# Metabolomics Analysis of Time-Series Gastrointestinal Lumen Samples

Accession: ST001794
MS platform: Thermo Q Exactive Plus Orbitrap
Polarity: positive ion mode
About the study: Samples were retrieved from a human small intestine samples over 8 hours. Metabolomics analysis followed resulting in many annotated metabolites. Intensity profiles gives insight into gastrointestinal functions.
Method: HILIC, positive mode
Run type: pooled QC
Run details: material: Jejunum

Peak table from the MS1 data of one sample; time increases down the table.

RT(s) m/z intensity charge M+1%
726 91.095 2.3e5 - -
726 84.960 8.0e5 - -
727 111.092 1.4e6 - -
728 139.123 1.0e6 - -
728 214.147 7.3e5 - -
728 383.400 4.8e5 - -
730 116.107 7.0e5 1 10
731 111.092 1.3e6 - -
732 157.134 2.6e5 - -
732 102.128 2.4e6 - -
733 75.100 1.3e6 - -
733 60.045 8.5e5 - -
733 214.150 5.5e5 - -
734 142.004 2.3e5 - -
734 84.960 6.9e5 - -
734 338.343 6.7e5 - -
734 88.112 6.5e5 - -
734 214.030 5.6e5 - -
735 118.065 2.2e6 - -
737 102.128 2.6e6 - -
737 77.039 1.9e6 1 7
737 139.123 1.1e6 - -
737 214.034 7.6e5 - -
737 60.045 7.0e5 - -
737 185.165 2.5e5 - -
738 88.112 7.1e5 - -
738 115.123 6.2e5 - -
738 117.139 2.8e5 - -
739 116.107 7.7e5 - -
739 114.092 6.5e5 - -
739 75.100 1.1e6 - -
740 61.040 4.6e5 - -
741 102.128 2.4e6 - -
741 60.045 8.2e5 - -
742 214.147 7.3e5 - -
742 111.092 1.5e6 - -
742 88.112 6.6e5 - -
742 214.109 3.3e5 - -
744 118.065 2.3e6 - -
744 122.097 9.6e5 - -
745 111.092 1.5e6 - -
745 214.071 3.6e5 - -
746 60.045 8.5e5 - -
746 88.112 6.8e5 - -
746 118.087 2.1e6 - -
746 77.039 1.8e6 1 9
747 122.097 9.1e5 - -
749 122.097 9.2e5 - -
749 100.112 3.7e5 - -
750 111.092 1.4e6 - -
750 214.032 7.1e5 - -
751 77.039 1.9e6 1 8
751 214.145 7.0e5 - -
751 75.100 1.2e6 - -
751 115.123 5.8e5 - -
752 139.123 1.2e6 - -
752 60.045 8.1e5 - -
752 88.112 6.2e5 - -
753 214.030 4.6e5 - -
753 111.092 1.5e6 - -
754 122.097 1.0e6 - -
754 88.112 7.2e5 - -
754 60.045 8.9e5 - -
755 77.039 2.0e6 - -
755 214.149 7.1e5 - -
755 116.107 7.1e5 - -
756 142.004 2.3e5 - -
756 214.034 6.8e5 1 13
758 90.092 2.4e6 - -
758 111.092 1.4e6 - -
758 145.170 4.1e5 - -
758 101.079 5.3e5 - -
759 118.065 2.5e6 - -
760 90.092 2.5e6 - -
760 84.960 4.6e5 - -
760 77.039 1.9e6 1 10
761 214.147 7.6e5 - -
761 111.092 1.5e6 - -
762 139.123 1.2e6 - -
762 122.097 1.1e6 - -
762 134.118 3.6e5 - -
763 118.065 2.5e6 - -
763 60.045 8.5e5 - -
763 88.112 5.9e5 - -
763 101.079 5.3e5 - -
764 73.084 2.9e5 - -
764 77.039 1.9e6 - -
764 122.097 1.1e6 - -
764 142.004 2.3e5 - -
765 214.031 6.0e5 - -
765 90.092 2.1e6 - -
768 60.045 8.7e5 - -
768 61.040 3.9e5 - -
769 102.128 2.1e6 - -
770 102.128 2.2e6 1 9
770 75.100 1.2e6 - -
770 111.092 1.5e6 - -
770 77.039 1.9e6 - -
770 88.112 5.9e5 - -
770 115.123 5.7e5 1 5
771 102.128 2.4e6 1 8
771 83.061 5.5e5 - -
772 111.092 1.5e6 - -
773 90.092 1.8e6 - -
773 122.097 1.1e6 - -
774 111.092 1.5e6 - -
774 88.112 6.2e5 - -
775 101.079 5.2e5 - -
775 116.107 6.0e5 - -
775 102.128 2.1e6 - -
776 139.123 1.3e6 - -
776 60.045 7.1e5 - -
776 118.087 1.5e6 - -
776 214.033 7.1e5 1 12
777 111.092 1.4e6 - -
779 77.039 2.0e6 - -
779 114.111 2.1e5 - -
779 214.030 5.8e5 - -
779 83.061 5.8e5 - -
779 214.145 5.6e5 - -
780 60.045 1.1e6 1 3
780 118.065 2.5e6 - -
780 122.097 1.1e6 - -
780 88.112 5.6e5 - -
781 111.092 1.4e6 - -
782 122.097 1.1e6 - -
783 77.039 2.0e6 - -
783 90.092 1.3e6 - -
783 163.133 1.1e6 - -
784 122.097 1.2e6 - -
784 142.004 2.3e5 - -
786 111.092 1.5e6 - -
786 210.198 2.5e5 - -
787 77.039 1.9e6 - -
787 118.087 1.4e6 - -
787 214.030 6.3e5 - -
787 214.144 5.5e5 - -
788 111.092 1.5e6 - -
788 122.097 1.2e6 - -
788 167.155 5.5e5 - -
788 83.061 6.0e5 - -
789 113.108 2.3e6 - -
789 60.045 8.5e5 - -
790 113.108 2.6e6 - -
790 111.092 1.4e6 - -
790 102.128 1.8e6 - -
790 139.123 1.1e6 - -
791 111.092 1.3e6 - -
791 114.092 6.4e5 - -
792 60.045 8.6e5 - -
792 122.097 1.4e6 - -
793 88.112 5.3e5 - -
794 113.108 2.4e6 - -
794 214.148 7.0e5 - -
794 75.100 1.0e6 - -
795 111.092 1.4e6 - -
795 214.145 5.3e5 - -
795 113.108 2.1e6 - -
796 102.128 1.8e6 - -
796 88.112 6.0e5 - -
796 116.107 5.3e5 - -
797 77.039 1.9e6 - -
797 83.061 7.3e5 1 5
797 61.040 3.5e5 - -
798 101.079 5.1e5 - -
799 60.045 1.0e6 - -
799 111.092 1.4e6 - -
799 83.061 6.2e5 - -
800 77.039 1.6e6 - -
800 79.021 2.7e5 - -
801 118.087 1.3e6 - -
801 80.948 3.6e5 - -
801 122.097 1.3e6 - -
802 118.066 2.2e6 - -
802 72.081 2.3e6 - -
802 102.128 1.6e6 - -
803 83.061 6.9e5 - -
803 163.133 1.0e6 - -
804 88.112 5.1e5 - -
804 113.108 2.0e6 - -
804 75.100 8.4e5 - -
804 83.061 6.7e5 - -
804 90.092 5.7e5 - -
804 95.049 5.2e5 - -
805 102.128 1.5e6 - -
805 75.100 8.5e5 - -
807 60.045 9.2e5 - -
807 214.031 5.8e5 - -
807 116.107 3.7e5 - -
807 102.128 1.6e6 - -
807 72.081 2.0e6 - -
808 72.081 1.9e6 - -
808 80.948 3.9e5 - -
809 83.061 6.8e5 - -
809 114.092 5.7e5 - -
811 101.079 5.4e5 - -
811 111.092 1.2e6 - -
811 198.177 2.2e5 - -
812 77.039 1.8e6 1 9
812 102.128 1.3e6 - -
812 111.092 1.2e6 - -
812 88.112 5.1e5 - -
813 83.061 7.3e5 - -
813 214.034 7.0e5 - -
813 95.049 4.9e5 - -
813 77.039 2.0e6 - -
813 214.068 2.3e5 - -
814 139.123 9.1e5 - -
814 90.092 3.7e5 - -
814 83.061 6.9e5 - -
814 145.170 2.3e5 - -
815 214.102 1.1e6 - -
815 75.100 7.0e5 - -
815 88.112 4.5e5 - -
816 122.097 1.4e6 - -
817 102.128 1.2e6 - -
817 111.092 1.1e6 - -
817 95.049 5.0e5 - -
817 214.032 6.8e5 1 13
818 214.102 1.1e6 - -
818 77.039 1.9e6 1 8
818 111.092 1.2e6 - -
818 214.146 6.0e5 - -
818 116.107 3.2e5 - -
819 60.045 9.5e5 - -
819 80.948 4.4e5 - -
819 214.149 6.2e5 - -
820 135.102 8.3e5 - -
821 77.039 2.0e6 - -
821 102.128 1.1e6 - -
821 118.087 9.7e5 - -
821 88.112 4.5e5 - -
821 214.144 4.3e5 - -
821 139.123 8.1e5 - -
821 214.029 2.9e5 - -
821 84.081 4.0e5 - -
822 83.061 7.3e5 - -
822 114.092 4.9e5 - -
823 84.081 4.6e5 - -
824 60.045 1.0e6 - -
824 122.097 1.5e6 - -
824 102.128 1.1e6 - -
824 139.123 8.6e5 - -
824 83.061 7.1e5 - -
824 80.948 4.0e5 - -
825 163.133 9.5e5 - -
825 84.081 4.0e5 - -
825 77.039 1.7e6 - -
825 114.092 5.0e5 - -
825 111.092 1.0e6 - -
825 163.133 9.8e5 - -
825 139.123 7.9e5 - -
825 83.061 7.9e5 - -
826 118.087 8.4e5 - -
826 75.100 6.2e5 - -
826 80.948 4.1e5 - -
826 119.069 3.0e5 - -
827 101.079 5.3e5 - -
827 77.039 1.9e6 1 8
827 214.034 7.2e5 1 11
828 84.081 4.5e5 - -
828 88.112 3.9e5 - -
828 122.097 1.3e6 - -
829 122.097 1.5e6 - -
829 214.031 6.0e5 - -
830 111.092 1.0e6 - -
830 60.045 9.6e5 - -
830 84.081 4.6e5 1 7
830 77.039 2.0e6 - -
830 83.061 7.2e5 - -
830 214.147 6.8e5 1 11
830 139.123 6.8e5 - -
831 102.128 9.3e5 - -
831 72.081 1.0e6 - -
831 118.087 7.2e5 - -
831 139.123 6.6e5 - -
831 214.036 5.2e5 - -
831 95.049 5.2e5 1 7
832 214.113 2.3e5 - -
832 60.045 9.2e5 - -
832 92.037 2.2e5 - -
832 135.102 7.2e5 - -
833 102.128 9.9e5 - -
833 111.092 9.4e5 - -
833 214.144 4.4e5 - -
833 83.061 7.9e5 - -
833 139.123 6.4e5 - -
834 214.030 4.8e5 - -
834 214.150 5.2e5 1 13
835 111.092 9.2e5 - -
835 101.079 5.5e5 - -
836 84.081 6.5e5 - -
836 139.123 6.1e5 - -
836 118.087 7.3e5 - -
836 72.081 9.3e5 - -
836 80.948 3.6e5 - -
837 77.039 2.0e6 - -
837 122.097 1.5e6 - -
837 60.045 1.3e6 - -
838 214.036 5.5e5 - -
838 116.107 2.5e5 - -
838 84.081 6.4e5 - -
839 214.030 5.7e5 - -
839 101.079 5.6e5 - -
839 77.039 1.9e6 1 7
839 122.097 1.7e6 - -
839 135.102 7.3e5 - -
839 113.108 9.4e5 - -
839 72.081 7.9e5 - -
839 118.087 7.1e5 1 5
839 144.983 5.2e5 - -
839 114.092 4.7e5 - -
840 75.100 4.8e5 - -
840 214.071 2.9e5 - -
840 83.061 8.7e5 - -
840 139.123 5.8e5 1 13
840 75.100 4.6e5 - -
840 77.039 1.9e6 - -
840 84.081 8.0e5 - -
840 80.948 4.0e5 - -
841 118.066 2.6e6 - -
841 113.108 8.5e5 - -
841 214.149 6.1e5 1 8
841 214.031 5.2e5 - -
841 102.128 8.3e5 - -
842 118.087 6.3e5 - -
842 214.109 3.3e5 - -
842 61.040 3.0e5 - -
843 88.112 3.1e5 - -
843 214.102 1.2e6 - -
843 118.086 5.5e5 - -
844 214.071 3.5e5 - -
844 77.039 1.9e6 - -
844 196.174 2.4e5 - -
844 113.108 8.0e5 - -
844 214.030 5.2e5 - -
845 77.039 2.1e6 1 8
845 135.102 8.5e5 - -
845 72.081 6.4e5 - -
845 122.097 1.4e6 - -
845 88.112 3.0e5 - -
845 214.036 3.6e5 - -
845 115.123 3.5e5 - -
846 60.045 1.3e6 1 5
846 80.948 4.3e5 - -
846 84.081 1.2e6 - -
847 102.128 7.0e5 - -
848 214.144 3.7e5 - -
848 60.045 1.3e6 - -
848 135.102 7.2e5 1 11
848 214.036 4.9e5 - -
848 83.061 9.3e5 - -
849 214.095 2.6e6 - -
849 77.039 1.9e6 1 9
849 214.100 1.3e6 1 10
849 75.100 4.3e5 - -
849 113.108 7.4e5 - -
849 139.123 5.3e5 - -
849 95.049 5.2e5 - -
850 72.081 5.5e5 1 5
850 83.061 9.5e5 - -
851 60.045 1.3e6 - -
851 113.108 5.9e5 - -
851 115.123 3.1e5 - -
852 60.045 1.1e6 - -
852 214.030 6.0e5 - -
852 214.145 5.8e5 - -
852 139.123 4.3e5 - -
852 77.039 2.2e6 - -
852 111.092 6.6e5 - -
852 214.150 5.5e5 - -
852 79.021 2.8e5 - -
853 122.097 1.6e6 1 10
853 83.061 9.2e5 - -
854 113.108 5.7e5 1 6
856 60.045 1.6e6 - -
856 83.061 1.0e6 - -
856 119.069 3.3e5 - -
856 196.174 3.0e5 - -
856 77.039 2.0e6 1 8
857 122.097 1.6e6 - -
857 214.147 7.1e5 - -
857 95.049 4.8e5 - -
858 92.037 3.6e5 - -
858 80.050 2.7e5 - -
859 84.081 1.6e6 - -
859 77.039 2.0e6 1 7
859 60.045 1.5e6 - -
859 75.100 4.0e5 - -
862 101.079 5.8e5 - -
862 118.087 3.7e5 - -
863 122.097 1.6e6 - -
863 214.034 7.0e5 - -
864 119.069 3.5e5 - -
864 60.045 1.3e6 - -
864 72.081 4.3e5 - -
864 113.108 4.0e5 - -
865 77.039 2.0e6 1 7
865 214.149 6.2e5 - -
865 115.123 3.1e5 - -
